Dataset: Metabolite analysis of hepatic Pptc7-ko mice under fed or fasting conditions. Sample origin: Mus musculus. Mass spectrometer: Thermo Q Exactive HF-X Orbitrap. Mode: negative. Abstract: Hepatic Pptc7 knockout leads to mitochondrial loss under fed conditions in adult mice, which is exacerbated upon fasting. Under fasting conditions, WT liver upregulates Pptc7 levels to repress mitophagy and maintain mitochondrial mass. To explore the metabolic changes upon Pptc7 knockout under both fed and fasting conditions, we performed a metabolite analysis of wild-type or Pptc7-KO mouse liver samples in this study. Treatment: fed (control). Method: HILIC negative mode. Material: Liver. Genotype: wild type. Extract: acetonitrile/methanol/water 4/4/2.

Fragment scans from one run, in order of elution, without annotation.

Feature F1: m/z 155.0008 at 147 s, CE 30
59.0127[999]

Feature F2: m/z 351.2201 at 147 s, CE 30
61.9872[28]; 176.9284[51]; 255.2326[914]; 269.2121[48]; 269.2489[50]; 273.1945[217]; 274.8808[149]; 292.8911[153]; 314.8740[50]; 332.8432[91]; 351.2174[999]

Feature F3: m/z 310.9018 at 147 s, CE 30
274.8808[999]; 292.8913[541]

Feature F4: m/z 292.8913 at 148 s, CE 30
232.9244[202]; 274.8807[999]; 292.8913[237]

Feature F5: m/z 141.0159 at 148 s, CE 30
59.0127[999]; 59.9302[47]; 82.1051[52]; 129.0498[47]; 141.0199[395]

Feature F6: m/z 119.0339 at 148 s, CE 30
56.9544[132]; 59.0127[147]; 61.9872[393]; 79.9563[999]

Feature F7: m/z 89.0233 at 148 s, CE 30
61.0153[8]; 70.9881[7]; 71.0127[26]; 75.9093[7]; 87.0077[25]; 89.0234[999]

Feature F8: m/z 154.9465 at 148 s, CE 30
59.0128[999]; 154.9465[279]

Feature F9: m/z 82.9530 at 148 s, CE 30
66.9581[38]; 82.9530[999]

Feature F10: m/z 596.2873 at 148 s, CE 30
514.2842[999]

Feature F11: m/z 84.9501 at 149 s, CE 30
68.9552[32]; 84.9502[999]

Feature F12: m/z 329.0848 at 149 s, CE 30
61.9872[999]

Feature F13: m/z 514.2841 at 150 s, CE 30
513.5334[6]; 514.2842[999]

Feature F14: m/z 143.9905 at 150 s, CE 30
61.9872[999]; 133.9622[96]

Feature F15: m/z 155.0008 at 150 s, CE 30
59.0127[999]

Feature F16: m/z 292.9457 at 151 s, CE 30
232.9244[211]; 274.8808[999]

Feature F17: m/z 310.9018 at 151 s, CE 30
274.8808[999]; 292.8914[562]

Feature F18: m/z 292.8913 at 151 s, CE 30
232.9244[220]; 274.8808[999]; 292.8914[224]

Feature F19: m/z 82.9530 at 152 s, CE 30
66.9581[39]; 82.9531[999]

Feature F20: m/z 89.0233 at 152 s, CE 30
53.9730[9]; 62.0025[14]; 69.8968[8]; 71.0127[19]; 78.0217[9]; 87.0077[15]; 89.0234[999]

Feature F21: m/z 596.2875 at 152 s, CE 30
514.2842[999]

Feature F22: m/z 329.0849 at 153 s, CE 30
61.9872[999]

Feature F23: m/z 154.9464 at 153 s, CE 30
59.0127[999]; 154.9465[259]

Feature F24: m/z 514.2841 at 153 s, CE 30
227.0218[6]; 514.2842[999]

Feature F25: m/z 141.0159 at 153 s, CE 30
59.0127[999]; 85.8873[65]; 104.8740[47]; 141.0197[424]

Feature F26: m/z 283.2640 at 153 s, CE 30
283.1106[18]; 283.2640[999]

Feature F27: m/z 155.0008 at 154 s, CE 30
59.0127[999]

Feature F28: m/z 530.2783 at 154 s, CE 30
54.0124[161]; 61.9872[274]; 62.9045[158]; 84.0061[162]; 122.9747[996]; 226.9324[325]; 268.8665[185]; 292.8900[179]; 300.0612[178]; 314.8726[179]; 317.8986[196]; 530.2794[999]

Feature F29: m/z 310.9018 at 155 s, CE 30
274.8808[999]; 292.8913[575]

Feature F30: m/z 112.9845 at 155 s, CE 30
68.9947[999]; 112.9846[85]

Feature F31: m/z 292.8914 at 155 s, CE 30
232.9243[203]; 274.8808[999]; 292.8913[236]

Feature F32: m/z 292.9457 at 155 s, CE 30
232.9245[205]; 274.8809[999]

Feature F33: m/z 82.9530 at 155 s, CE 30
66.9581[37]; 82.9531[999]

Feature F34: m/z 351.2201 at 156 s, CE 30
194.9393[36]; 255.2327[999]; 269.2118[81]; 269.2487[67]; 273.1945[227]; 274.8806[293]; 292.8914[228]; 314.8733[111]; 332.8444[117]; 351.2176[857]

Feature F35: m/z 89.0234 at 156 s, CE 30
60.9920[9]; 71.0127[30]; 87.0077[19]; 89.0234[999]

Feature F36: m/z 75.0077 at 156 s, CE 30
54.9658[12]; 62.2938[16]; 67.2162[12]; 67.2931[13]; 72.9920[38]; 75.0077[999]

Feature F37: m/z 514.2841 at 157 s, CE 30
514.2841[999]

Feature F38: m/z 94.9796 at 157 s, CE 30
76.9689[999]; 79.9563[88]; 94.9796[727]

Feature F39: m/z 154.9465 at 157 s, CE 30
59.0127[999]; 154.9465[230]

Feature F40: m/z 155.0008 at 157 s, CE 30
59.0127[999]

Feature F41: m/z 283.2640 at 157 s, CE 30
282.9561[10]; 283.1105[15]; 283.2641[999]

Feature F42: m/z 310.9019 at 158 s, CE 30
274.8808[999]; 292.8914[548]

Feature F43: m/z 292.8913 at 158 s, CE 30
232.9243[205]; 274.8807[999]; 292.8913[238]

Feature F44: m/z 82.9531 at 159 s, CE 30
66.9581[37]; 82.9531[999]

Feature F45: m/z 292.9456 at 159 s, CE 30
232.9243[195]; 274.8807[999]

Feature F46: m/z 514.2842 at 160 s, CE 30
514.2842[999]

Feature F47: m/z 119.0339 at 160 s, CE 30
59.0127[284]; 61.9872[509]; 79.9563[999]; 91.0291[147]

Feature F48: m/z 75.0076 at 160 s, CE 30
52.0556[15]; 53.5284[17]; 57.2207[15]; 67.2653[15]; 72.8892[16]; 72.9920[30]; 75.0077[999]

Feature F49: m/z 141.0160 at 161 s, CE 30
59.0127[999]; 69.9503[55]; 107.0637[55]; 141.0199[392]

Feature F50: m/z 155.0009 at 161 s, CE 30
59.0127[999]

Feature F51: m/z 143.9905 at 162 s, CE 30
61.9872[999]; 80.0379[79]; 137.1344[78]
